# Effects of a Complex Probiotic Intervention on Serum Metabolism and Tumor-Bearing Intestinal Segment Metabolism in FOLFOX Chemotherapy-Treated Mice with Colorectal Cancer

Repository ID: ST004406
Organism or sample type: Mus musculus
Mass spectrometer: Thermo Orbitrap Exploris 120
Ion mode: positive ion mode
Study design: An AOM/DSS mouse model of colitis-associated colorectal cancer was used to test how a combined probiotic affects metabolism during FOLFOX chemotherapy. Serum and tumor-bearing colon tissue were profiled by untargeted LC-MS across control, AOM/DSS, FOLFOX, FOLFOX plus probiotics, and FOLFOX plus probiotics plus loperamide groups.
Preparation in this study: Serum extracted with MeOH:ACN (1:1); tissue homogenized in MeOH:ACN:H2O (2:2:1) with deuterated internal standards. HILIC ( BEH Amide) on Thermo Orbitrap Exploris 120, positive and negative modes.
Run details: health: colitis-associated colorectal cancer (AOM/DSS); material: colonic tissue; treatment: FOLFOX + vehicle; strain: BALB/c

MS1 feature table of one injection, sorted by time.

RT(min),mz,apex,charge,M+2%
2.76,78.956,1.4e5,-,-
2.76,125.071,1.3e5,-,-
2.76,128.143,1.3e5,-,-
2.76,113.046,1.2e5,-,-
2.76,149.071,1.2e5,-,-
2.76,266.036,1.1e5,-,-
2.76,88.050,1.1e5,-,-
2.76,256.965,1.0e5,-,-
2.76,280.979,1.0e5,-,-
2.76,160.901,9.7e4,-,-
2.76,224.979,9.5e4,-,-
2.76,159.970,9.2e4,-,-
2.76,75.100,9.0e4,-,-
2.78,215.139,1.1e6,-,-
2.78,111.055,6.7e5,-,-
2.78,88.087,3.7e5,-,-
2.78,117.102,3.0e5,-,-
2.78,182.066,2.0e5,-,-
2.78,225.072,1.8e5,-,-
2.78,198.044,1.5e5,-,-
2.78,125.028,1.2e5,-,-
2.78,159.113,1.1e5,-,-
2.78,130.122,1.1e5,-,-
2.78,173.139,1.0e5,-,-
2.79,84.081,1.1e6,-,-
2.79,162.076,1.1e6,-,-
2.79,89.107,9.9e5,-,-
2.79,169.986,8.1e5,-,-
2.79,116.082,5.3e5,-,-
2.79,101.071,4.8e5,-,-
2.79,229.994,3.8e5,-,-
2.79,157.083,3.8e5,-,-
2.79,165.065,3.8e5,-,-
2.79,168.090,3.7e5,-,-
2.79,99.055,2.2e5,-,-
2.79,128.082,2.0e5,-,-
2.79,74.060,1.8e5,-,-
2.79,130.050,1.8e5,-,-
2.79,103.123,1.7e5,-,-
2.79,100.076,1.6e5,-,-
2.79,126.102,1.5e5,-,-
2.79,87.055,1.3e5,-,-
2.79,198.123,1.3e5,-,-
2.79,129.066,1.1e5,-,-
2.79,216.134,1.0e5,-,-
2.79,146.980,9.7e4,-,-
2.80,99.092,1.2e6,-,-
2.80,112.050,1.2e6,-,-
2.80,246.133,1.2e6,-,-
2.80,205.118,3.6e5,-,-
2.80,191.015,2.5e5,-,-
2.80,232.041,2.4e5,-,-
2.80,231.045,2.0e5,-,-
2.80,132.077,1.7e5,-,-
2.80,525.101,1.7e5,-,-
2.80,292.075,1.6e5,-,-
2.80,157.097,1.3e5,-,-
2.80,141.138,1.2e5,-,-
2.80,92.071,1.1e5,-,-
2.80,160.181,1.1e5,-,-
2.80,220.108,1.0e5,-,-
2.80,345.224,1.0e5,-,-
2.80,274.006,1.0e5,-,-
2.80,178.071,9.1e4,-,-
2.80,128.070,9.0e4,-,-
2.81,148.004,1.1e6,-,-
2.81,260.160,9.1e5,-,-
2.81,582.546,6.5e5,1,-
2.81,190.082,6.2e5,-,-
2.81,520.039,5.9e5,1,-
2.81,147.113,5.6e5,-,-
2.81,575.556,5.5e5,2,-
2.81,228.109,5.2e5,-,-
2.81,163.978,5.2e5,-,-
2.81,457.531,4.7e5,1,-
2.81,156.077,4.1e5,-,-
2.81,389.250,3.8e5,-,-
2.81,152.070,3.2e5,-,-
2.81,303.145,3.0e5,-,-
2.81,171.076,2.7e5,-,-
2.81,393.078,2.6e5,-,-
2.81,203.150,2.5e5,-,-
2.81,134.117,2.1e5,-,-
2.81,223.006,2.0e5,-,-
2.81,666.028,1.9e5,-,-
2.81,88.039,1.8e5,-,-
2.81,968.581,1.6e5,-,-
2.81,906.073,1.6e5,-,-
2.81,286.176,1.4e5,-,-
2.82,246.022,1.2e6,1,-
2.82,1018.150,1.1e6,-,-
2.82,270.010,8.7e5,-,-
2.82,127.021,8.5e5,-,-
2.82,574.558,8.4e5,2,-
2.82,768.121,8.0e5,-,-
2.82,893.136,7.4e5,-,-
2.82,108.011,7.1e5,-,-
2.82,699.575,7.1e5,2,-
2.82,637.066,6.5e5,2,-
2.82,396.022,6.1e5,-,-
2.82,830.628,6.0e5,-,-
2.82,700.573,5.7e5,2,-
2.82,645.054,5.5e5,1,-
2.82,246.145,5.3e5,-,-
2.82,697.101,5.1e5,-,-
2.82,707.562,5.1e5,1,-
2.82,762.080,4.3e5,2,-
2.82,160.097,4.2e5,-,-
2.82,824.588,4.2e5,1,-
2.82,332.517,3.7e5,-,-
2.82,127.019,3.6e5,-,-
2.82,638.064,3.6e5,2,-
2.82,512.050,3.4e5,-,-
2.82,888.095,3.3e5,-,-
2.82,1023.102,3.3e5,1,45
2.82,887.094,3.1e5,-,-
2.82,770.068,2.9e5,-,-
2.82,832.576,2.8e5,-,-
2.82,513.049,2.7e5,-,-
2.82,643.107,2.6e5,-,-
2.82,630.073,2.5e5,-,-
2.82,771.067,2.5e5,-,-
2.82,949.601,2.1e5,-,-
2.82,583.047,2.1e5,-,-
2.82,524.036,2.1e5,-,-
2.82,505.058,2.1e5,-,-
2.82,645.555,2.1e5,-,-
2.82,129.138,2.1e5,-,-
2.82,895.082,2.0e5,-,-
2.82,187.036,2.0e5,-,-
2.82,242.150,1.8e5,-,-
2.82,449.543,1.6e5,-,-
2.82,170.059,1.5e5,-,-
2.82,271.008,1.5e5,-,-
2.82,324.528,1.4e5,-,-
2.82,399.036,1.4e5,-,-
2.82,520.540,1.4e5,-,-
2.82,396.523,1.3e5,-,-
2.82,158.092,1.3e5,-,-
2.82,708.059,1.2e5,-,-
2.82,836.080,1.1e5,-,-
2.82,332.005,1.1e5,-,-
2.82,223.966,9.1e4,-,-
2.83,523.047,1.5e6,1,18
2.83,330.010,1.2e6,-,-
2.83,648.057,1.1e6,1,33
2.83,539.021,9.7e5,1,24
2.83,789.047,5.3e5,-,-
2.83,168.044,4.3e5,-,-
2.83,395.525,3.7e5,-,-
2.83,914.060,3.0e5,-,-
2.83,415.993,2.6e5,-,-
2.83,291.016,2.6e5,-,-
2.83,406.009,1.7e5,-,-
2.83,961.592,1.4e5,-,-
2.83,306.994,1.4e5,-,-
2.83,711.065,1.3e5,-,-
2.83,586.049,1.2e5,-,-
2.83,777.069,1.1e5,-,-
2.84,230.044,1.4e6,-,-
2.84,314.032,1.2e6,1,23
2.84,274.165,7.2e5,-,-
2.84,664.031,5.7e5,-,-
2.84,274.274,4.5e5,1,-
2.84,207.028,3.8e5,-,-
2.84,718.552,3.7e5,-,-
2.84,585.551,3.5e5,1,-
2.84,414.999,1.9e5,-,-
2.84,594.533,1.5e5,-,-
2.84,667.032,1.4e5,-,-
2.84,792.048,1.4e5,-,-
2.84,656.544,1.3e5,-,-
2.84,460.528,1.2e5,-,-
2.84,273.019,1.2e5,-,-
2.84,183.043,9.5e4,-,-
2.85,273.006,7.6e5,-,-
2.85,398.203,5.9e5,-,-
2.85,331.234,4.0e5,-,-
2.85,92.016,3.1e5,-,-
2.85,147.168,2.8e5,-,-
2.85,304.198,2.2e5,-,-
2.85,686.011,2.1e5,-,-
2.85,200.176,2.0e5,-,-
2.85,670.035,2.0e5,-,-
2.85,795.055,1.8e5,-,-
2.85,811.027,1.8e5,-,-
2.85,275.003,1.6e5,-,-
2.85,729.542,1.2e5,-,-
2.85,158.154,1.1e5,-,-
2.85,145.097,1.0e5,-,-
2.86,618.145,2.9e5,-,-
2.86,148.097,1.8e5,-,-
2.86,276.101,1.8e5,-,-
2.86,435.990,1.8e5,-,-
2.86,560.999,1.4e5,-,-
2.86,545.028,1.2e5,-,-
2.86,215.223,1.0e5,-,-
2.88,493.130,9.4e5,-,-
2.88,243.101,9.2e5,-,-
2.88,171.124,4.4e5,-,-
2.88,420.002,3.1e5,1,-
2.88,420.016,3.1e5,-,-
2.88,390.085,2.9e5,-,-
2.88,119.084,1.5e5,-,-
2.88,325.162,1.3e5,-,-
2.88,451.953,1.2e5,-,-
2.88,457.960,1.1e5,-,-
2.88,234.027,1.1e5,-,-
2.89,269.161,9.6e5,1,-
2.89,265.070,7.4e5,1,15
2.89,310.965,4.2e5,-,-
2.89,294.988,2.8e5,-,-
2.89,200.077,2.8e5,-,-
2.89,219.097,2.4e5,-,-
2.89,435.976,2.3e5,-,-
2.89,371.265,2.2e5,-,-
2.89,241.103,2.1e5,-,-
2.89,295.000,1.7e5,-,-
2.89,125.028,9.3e4,-,-
2.90,169.986,1.1e6,-,-
2.90,245.972,3.0e5,-,-
2.90,222.059,3.0e5,-,-
2.90,287.052,2.6e5,-,-
2.90,332.956,2.5e5,-,-
2.90,326.939,1.7e5,-,-
2.90,130.159,1.5e5,-,-
2.90,158.996,1.4e5,-,-
2.90,303.026,1.2e5,-,-
2.90,186.043,1.1e5,-,-
2.90,441.983,1.1e5,-,-
2.90,174.160,9.0e4,-,-
2.91,185.960,6.8e5,-,-
2.91,212.103,4.4e5,-,-
2.91,201.934,2.2e5,-,-
2.91,316.982,1.8e5,-,-
2.91,274.049,1.7e5,-,-
2.91,198.043,1.1e5,-,-
2.91,289.973,1.1e5,-,-
2.91,395.941,1.0e5,-,-
2.92,274.187,1.2e6,-,-
2.92,119.118,9.7e5,-,-
2.92,188.128,7.9e5,-,-
2.92,98.071,7.6e5,-,-
2.92,97.076,6.0e5,-,-
2.92,180.978,4.5e5,-,-
2.92,145.108,4.4e5,-,-
2.92,182.081,3.4e5,-,-
2.92,229.994,3.2e5,-,-
2.92,232.154,2.4e5,-,-
2.92,164.109,1.9e5,-,-
2.92,140.093,1.9e5,-,-
2.92,87.066,1.8e5,-,-
2.92,111.091,1.6e5,-,-
2.92,206.027,1.5e5,-,-
2.92,101.107,1.5e5,-,-
2.92,316.186,1.4e5,-,-
2.92,153.088,1.3e5,-,-
2.92,327.973,9.8e4,-,-
2.93,141.066,1.2e6,-,-
2.93,184.003,6.3e5,-,-
2.93,168.025,4.7e5,-,-
2.93,170.063,2.1e5,-,-
2.93,223.041,1.8e5,-,-
2.93,165.001,1.7e5,-,-
2.93,222.005,1.6e5,-,-
2.93,78.956,1.4e5,-,-
2.93,196.952,1.3e5,-,-
2.95,276.180,1.5e6,-,-
2.95,309.138,1.2e6,-,-
2.95,145.133,9.9e5,-,-
2.95,318.191,6.5e5,-,-
2.95,188.074,4.9e5,-,-
2.95,247.004,2.6e5,-,-
2.96,161.128,3.1e5,-,-
2.97,145.049,1.6e6,-,-
2.97,239.087,1.4e6,-,-
2.97,85.028,1.2e6,-,-
2.97,130.086,8.3e5,-,-
2.97,144.102,8.0e5,-,-
2.97,255.065,7.9e5,-,-
2.97,220.043,6.7e5,-,-
2.97,216.072,5.8e5,-,-
2.97,160.035,4.2e5,-,-
2.97,286.114,4.0e5,-,-
2.97,206.077,3.7e5,-,-
2.97,107.967,3.4e5,-,-
2.97,167.155,1.7e5,-,-
2.97,104.104,1.5e5,-,-
2.98,318.021,2.5e5,-,-
2.98,331.209,2.2e5,-,-
2.98,139.123,1.2e5,-,-
2.99,236.017,4.1e5,-,-
2.99,323.039,3.8e5,-,-
2.99,277.096,3.1e5,-,-
3.01,196.952,5.7e5,-,-
3.01,164.128,3.8e5,-,-
3.01,183.005,2.8e5,-,-
3.01,120.096,2.1e5,-,-
3.01,237.978,1.5e5,-,-
3.01,390.831,1.1e5,-,-
3.01,121.099,9.9e4,-,-
3.01,279.825,9.6e4,-,-
3.02,139.914,9.0e5,-,-
3.02,350.896,4.3e5,-,-
3.02,203.175,4.3e5,-,-
3.02,193.998,4.1e5,-,-
3.02,120.966,3.9e5,-,-
3.02,193.980,3.7e5,-,-
3.02,220.941,3.2e5,-,-
3.02,313.899,2.2e5,-,-
3.02,416.864,2.0e5,-,-
3.02,514.841,1.8e5,-,-
3.02,120.107,1.7e5,-,-
3.02,614.815,1.6e5,-,-
3.02,411.876,1.4e5,-,-
3.02,616.653,1.4e5,-,-
3.02,293.858,1.3e5,-,-
3.02,488.808,1.2e5,-,-
3.02,254.161,1.1e5,-,-
3.02,352.894,1.1e5,-,-
3.02,574.881,1.1e5,-,-
3.02,418.862,9.1e4,-,-
3.04,316.920,1.6e6,-,-
3.04,180.871,1.4e6,-,-
3.04,374.827,1.3e6,-,-
3.04,528.848,1.1e6,-,-
3.04,432.869,1.1e6,-,-
3.04,274.852,1.0e6,-,-
3.04,428.795,1.0e6,-,-
3.04,472.785,1.0e6,-,-
3.04,392.906,9.8e5,1,22
3.04,474.764,9.2e5,-,-
3.04,192.906,8.4e5,-,-
3.04,156.042,8.2e5,-,-
3.04,374.808,7.5e5,-,-
3.04,472.805,7.3e5,-,-
3.04,336.890,7.0e5,-,-
3.04,676.653,6.2e5,-,-
3.04,238.913,5.7e5,-,-
3.04,530.825,5.2e5,-,-
3.04,474.906,5.2e5,1,45
3.04,140.936,5.1e5,-,-
3.04,632.760,4.9e5,-,-
3.04,636.718,4.8e5,-,-
3.04,486.837,4.7e5,-,-
3.04,274.909,4.6e5,-,-
3.04,414.897,4.5e5,-,-
3.04,678.653,4.4e5,-,-
3.04,430.794,4.4e5,-,-
3.04,674.674,4.2e5,1,-
3.04,140.047,4.2e5,-,-
3.04,628.801,4.1e5,-,-
3.04,138.919,4.0e5,-,-
3.04,532.804,4.0e5,-,-
3.04,490.883,3.9e5,-,-
3.04,334.874,3.9e5,-,-
3.04,474.784,3.8e5,-,-
3.04,378.786,3.8e5,-,-
3.04,318.918,3.8e5,-,-
3.04,534.784,3.4e5,-,-
3.04,672.696,3.4e5,-,-
3.04,476.763,3.3e5,-,-
3.04,634.738,3.3e5,-,-
3.04,166.950,3.3e5,-,-
3.04,139.942,3.2e5,-,-
3.04,538.742,3.1e5,-,-
3.04,536.763,3.1e5,-,-
3.04,237.892,2.9e5,-,-
3.04,112.896,2.9e5,-,-
3.04,103.095,2.9e5,-,-
3.04,356.855,2.8e5,-,-
3.04,276.850,2.8e5,-,-
3.04,510.741,2.7e5,-,-
3.04,572.882,2.7e5,-,-
3.04,376.806,2.6e5,-,-
3.04,572.739,2.6e5,-,-
3.04,670.716,2.6e5,-,-
3.04,375.803,2.4e5,-,-
3.04,838.614,2.3e5,-,-
3.04,122.924,2.2e5,-,-
3.04,189.967,2.2e5,-,-
3.04,612.817,2.1e5,-,-
3.04,98.926,2.1e5,-,-
3.04,774.631,2.0e5,1,-
3.04,512.719,2.0e5,-,-
3.04,772.652,2.0e5,-,-
3.04,312.902,2.0e5,-,-
3.04,550.676,1.9e5,-,-
3.04,79.990,1.9e5,-,-
3.04,810.607,1.8e5,-,-
3.04,642.697,1.8e5,-,-
3.04,220.901,1.8e5,-,-
3.04,336.852,1.8e5,-,-
3.04,468.731,1.6e5,-,-
3.04,193.961,1.6e5,-,-
3.04,874.589,1.6e5,-,-
3.04,335.868,1.3e5,-,-
3.04,612.675,1.3e5,-,-
3.04,152.022,1.3e5,-,-
3.04,436.809,1.2e5,-,-
